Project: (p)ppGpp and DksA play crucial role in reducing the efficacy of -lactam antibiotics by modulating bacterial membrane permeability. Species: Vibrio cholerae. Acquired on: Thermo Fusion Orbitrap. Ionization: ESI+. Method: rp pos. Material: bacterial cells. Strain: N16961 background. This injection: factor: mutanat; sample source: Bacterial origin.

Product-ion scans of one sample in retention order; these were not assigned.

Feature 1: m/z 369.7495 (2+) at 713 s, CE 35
53.4840 / 199
54.3251 / 198
56.8454 / 234
57.0701 / 541
71.0858 / 294
81.0703 / 207
83.7799 / 227
95.0857 / 276
155.6579 / 203
156.9750 / 316
160.4719 / 213
173.5371 / 362
182.0069 / 668
191.2306 / 199
194.9910 / 262
200.0176 / 320
220.0223 / 282
221.0247 / 218
238.0342 / 367
295.2138 / 234
367.3421 / 214
431.2057 / 285
459.2375 / 778
460.2392 / 265
542.6315 / 198
582.1693 / 202
695.4503 / 999
696.4529 / 490

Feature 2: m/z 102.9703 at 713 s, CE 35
55.3837 / 851
74.0604 / 999
74.3671 / 930
76.3315 / 975
80.8537 / 812
93.5170 / 821
99.3102 / 885

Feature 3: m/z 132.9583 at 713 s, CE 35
55.0543 / 45
68.9825 / 669
73.0650 / 171
77.0087 / 41
86.9931 / 999
91.0243 / 91
101.0085 / 140
105.0037 / 927
119.0195 / 496

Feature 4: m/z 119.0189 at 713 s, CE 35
53.2395 / 875
53.9075 / 999
57.1204 / 890
61.1034 / 911
74.6879 / 910
90.6882 / 901
92.3556 / 981

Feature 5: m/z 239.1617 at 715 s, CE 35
51.9094 / 102
74.9878 / 119
91.1057 / 113
186.8634 / 110
193.8951 / 111
225.9280 / 112
239.1627 / 999

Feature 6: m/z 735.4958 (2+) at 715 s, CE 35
50.0074 / 76
67.8692 / 80
69.0700 / 109
73.4487 / 75
81.0363 / 76
81.0701 / 194
83.0858 / 88
92.4925 / 81
93.0700 / 80
95.0859 / 125
97.1014 / 105
121.1015 / 99
149.9709 / 86
149.9807 / 90
149.9993 / 100
173.5357 / 200
235.6703 / 93
238.2494 / 87
290.9349 / 111
457.2045 / 225
475.2137 / 445
563.5060 / 124
570.1932 / 154
575.5056 / 999
576.5095 / 233
598.2231 / 116
754.1141 / 96
895.4969 / 157

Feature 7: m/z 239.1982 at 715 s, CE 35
96.0278 / 59
150.0754 / 61
162.0395 / 63
239.1989 / 999

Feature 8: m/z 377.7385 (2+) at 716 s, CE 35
136.9317 / 271
154.9422 / 191
172.9530 / 88
179.9741 / 40
192.9579 / 134
197.9845 / 69
210.9685 / 206
228.9792 / 76
321.2115 / 128
339.2215 / 51
401.1779 / 52
429.1730 / 80
447.1838 / 108
457.2043 / 544
458.2077 / 127
475.2150 / 999
476.2183 / 201
489.2309 / 74
711.4294 / 47

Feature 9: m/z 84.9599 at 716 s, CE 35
56.9650 / 999
60.1334 / 362

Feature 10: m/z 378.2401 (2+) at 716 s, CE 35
136.9316 / 312
154.9422 / 260
172.9529 / 102
179.9740 / 55
192.9580 / 143
197.9846 / 79
210.9686 / 266
228.9792 / 83
321.2115 / 143
339.2216 / 63
401.1786 / 60
429.1729 / 90
447.1829 / 98
457.2042 / 587
458.2074 / 130
459.2191 / 41
475.2151 / 999
476.2185 / 230
477.2280 / 79
489.2307 / 86

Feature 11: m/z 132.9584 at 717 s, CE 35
68.9826 / 607
73.0649 / 135
86.9932 / 999
91.0243 / 102
101.0088 / 196
105.0037 / 839
119.0194 / 490
123.0142 / 68

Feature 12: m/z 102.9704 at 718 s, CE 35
50.1331 / 798
54.7827 / 755
56.9649 / 958
60.5895 / 940
66.4917 / 953
74.0605 / 999
89.6172 / 784

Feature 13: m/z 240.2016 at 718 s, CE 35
51.2049 / 274
57.6571 / 300
60.9604 / 262
62.1694 / 342
70.1358 / 262
86.1399 / 305
90.4522 / 267
237.2103 / 360
240.2020 / 999

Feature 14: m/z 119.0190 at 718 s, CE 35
51.3599 / 945
64.1810 / 870
67.2315 / 815
73.3819 / 819
77.3570 / 999
84.2923 / 896

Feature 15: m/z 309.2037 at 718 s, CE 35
67.0327 / 58
84.9601 / 75
95.8662 / 58
196.8576 / 52
276.1835 / 60
309.2046 / 999

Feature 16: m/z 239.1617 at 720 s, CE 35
65.0278 / 102
84.9599 / 167
204.0820 / 135
206.8779 / 100
211.8957 / 104
213.7927 / 94
220.7723 / 95
239.1626 / 999

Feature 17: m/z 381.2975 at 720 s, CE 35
80.9482 / 305
96.0019 / 233
149.9703 / 252
149.9872 / 350
149.9968 / 280
205.0852 / 207
226.1958 / 227
381.2982 / 999

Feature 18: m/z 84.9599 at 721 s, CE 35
56.4051 / 826
56.9650 / 999
61.2964 / 763
61.3718 / 681
71.9219 / 819

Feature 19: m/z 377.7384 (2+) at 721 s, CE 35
136.9316 / 253
154.9420 / 203
172.9525 / 98
192.9585 / 135
197.9844 / 82
210.9687 / 266
228.9790 / 81
321.2115 / 135
339.2215 / 57
401.1780 / 86
429.1720 / 97
447.1838 / 107
457.2043 / 592
458.2072 / 126
475.1758 / 56
475.2148 / 999
476.2179 / 265
489.2332 / 55
711.4275 / 44

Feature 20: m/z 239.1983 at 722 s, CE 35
84.9601 / 71
93.0452 / 47
110.1274 / 50
153.1755 / 40
162.9200 / 43
192.0828 / 55
192.1797 / 42
239.1988 / 999

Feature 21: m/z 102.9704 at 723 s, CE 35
53.0235 / 711
59.0494 / 999
64.0325 / 627

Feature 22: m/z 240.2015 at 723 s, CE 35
92.9200 / 376
97.0278 / 407
194.8583 / 347
240.2024 / 999

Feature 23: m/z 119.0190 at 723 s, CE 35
55.9345 / 858
71.7905 / 840
72.3695 / 829
81.3328 / 999
81.8175 / 907
96.7340 / 752
100.0728 / 956
104.7540 / 960
114.9956 / 884

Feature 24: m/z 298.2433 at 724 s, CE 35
51.0658 / 38
54.9354 / 32
58.0654 / 49
84.9600 / 44
107.8808 / 38
136.8357 / 40
160.1791 / 42
175.2124 / 37
186.0369 / 38
298.2443 / 999

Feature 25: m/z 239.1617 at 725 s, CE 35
69.0385 / 138
84.9598 / 168
104.9240 / 118
130.1476 / 128
148.1098 / 150
206.8243 / 144
239.1629 / 999

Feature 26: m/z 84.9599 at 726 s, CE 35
51.2622 / 450
51.3514 / 458
56.9650 / 999
58.7963 / 483
61.2769 / 469
65.4127 / 444
67.1502 / 492
76.3102 / 471
80.4823 / 446
83.1233 / 449

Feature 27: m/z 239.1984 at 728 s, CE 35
138.9898 / 49
206.9249 / 58
239.1989 / 999

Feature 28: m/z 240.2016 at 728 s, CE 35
81.0662 / 266
83.9581 / 240
93.0735 / 239
133.8279 / 282
240.2027 / 999

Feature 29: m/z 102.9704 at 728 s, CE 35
52.1658 / 882
60.4205 / 995
72.5097 / 976
73.3985 / 841
80.6472 / 876
100.6769 / 999

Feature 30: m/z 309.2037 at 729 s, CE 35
75.1057 / 61
84.9600 / 130
143.9229 / 53
147.1395 / 60
238.8205 / 63
309.2049 / 999

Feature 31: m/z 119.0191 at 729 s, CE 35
50.0199 / 849
56.0828 / 794
59.0027 / 901
72.0977 / 947
84.0465 / 879
104.0729 / 999

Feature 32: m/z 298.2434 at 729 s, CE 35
89.9862 / 47
130.9191 / 51
298.2446 / 999

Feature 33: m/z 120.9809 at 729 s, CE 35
56.9651 / 999
65.3271 / 846
68.7207 / 853
73.3016 / 881
79.0396 / 871
80.5358 / 808
88.6868 / 894
90.7464 / 879

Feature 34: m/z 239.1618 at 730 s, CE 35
67.0412 / 154
84.9600 / 138
95.0860 / 198
98.1086 / 123
99.0773 / 130
224.9672 / 144
239.1626 / 999

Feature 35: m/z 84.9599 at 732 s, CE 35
52.5431 / 529
56.9650 / 999
58.6040 / 654
59.4461 / 561
64.3042 / 538
65.8266 / 480
69.3709 / 572
74.0281 / 533

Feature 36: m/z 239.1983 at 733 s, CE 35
84.9600 / 69
149.1084 / 48
150.8147 / 55
155.8508 / 63
162.9079 / 50
168.0246 / 49
171.8749 / 54
206.8395 / 51
239.1990 / 999

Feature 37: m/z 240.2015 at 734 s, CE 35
67.0063 / 348
95.8954 / 295
130.0067 / 282
195.8892 / 328
221.9033 / 311
223.8664 / 331
240.2022 / 999

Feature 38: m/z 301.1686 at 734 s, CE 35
56.9650 / 326
70.9807 / 183
84.9601 / 999
161.0126 / 217
194.0476 / 113
233.1430 / 165
246.8039 / 107
257.1026 / 108
273.1740 / 305
274.1814 / 119
286.9337 / 156
301.1698 / 859

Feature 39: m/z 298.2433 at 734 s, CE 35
58.9895 / 61
60.0916 / 56
70.9307 / 62
110.8727 / 52
221.9744 / 54
298.2444 / 999

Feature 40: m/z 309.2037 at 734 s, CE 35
98.9880 / 59
99.0408 / 61
109.0928 / 61
156.1245 / 61
160.1351 / 62
309.2046 / 999

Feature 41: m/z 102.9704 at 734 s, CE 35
60.2016 / 999
63.0713 / 864
85.7886 / 957
99.2252 / 923
100.6746 / 927

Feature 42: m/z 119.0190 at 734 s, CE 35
54.0857 / 906
58.4576 / 885
58.9132 / 944
65.6701 / 999
67.1272 / 900
72.0810 / 864

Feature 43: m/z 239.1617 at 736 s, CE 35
70.0795 / 159
119.9526 / 128
148.0190 / 148
237.0186 / 146
239.1625 / 999

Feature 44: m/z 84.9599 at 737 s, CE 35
56.8969 / 684
56.9650 / 999

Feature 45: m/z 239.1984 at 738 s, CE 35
81.0701 / 60
87.0988 / 52
186.1334 / 52
239.1990 / 999

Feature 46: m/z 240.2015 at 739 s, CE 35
208.9999 / 699
211.2273 / 695
234.8016 / 638
240.2027 / 999

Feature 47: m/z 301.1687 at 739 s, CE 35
56.0371 / 124
56.9651 / 201
70.9808 / 156
84.9601 / 999
94.0178 / 141
125.9123 / 125
130.8764 / 135
161.0125 / 243
161.0296 / 128
233.1433 / 302
240.9289 / 123
268.9218 / 194
286.9331 / 168
301.1697 / 795

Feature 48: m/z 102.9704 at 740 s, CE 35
50.2433 / 896
56.7602 / 934
61.6506 / 891
70.5035 / 896
79.0115 / 860
88.0973 / 999
89.3983 / 996
101.1186 / 851

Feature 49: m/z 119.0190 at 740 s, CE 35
51.9667 / 890
66.9596 / 856
67.1351 / 891
73.5086 / 771
76.8059 / 875
77.7859 / 840
87.5923 / 855
100.8100 / 999
116.6363 / 793

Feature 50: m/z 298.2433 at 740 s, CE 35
141.0080 / 49
149.9769 / 58
149.9951 / 66
150.0040 / 61
188.0425 / 54
288.7104 / 59
294.1732 / 59
298.2445 / 999

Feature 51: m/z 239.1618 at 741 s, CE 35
69.0700 / 144
81.0699 / 132
95.0859 / 188
239.1629 / 999
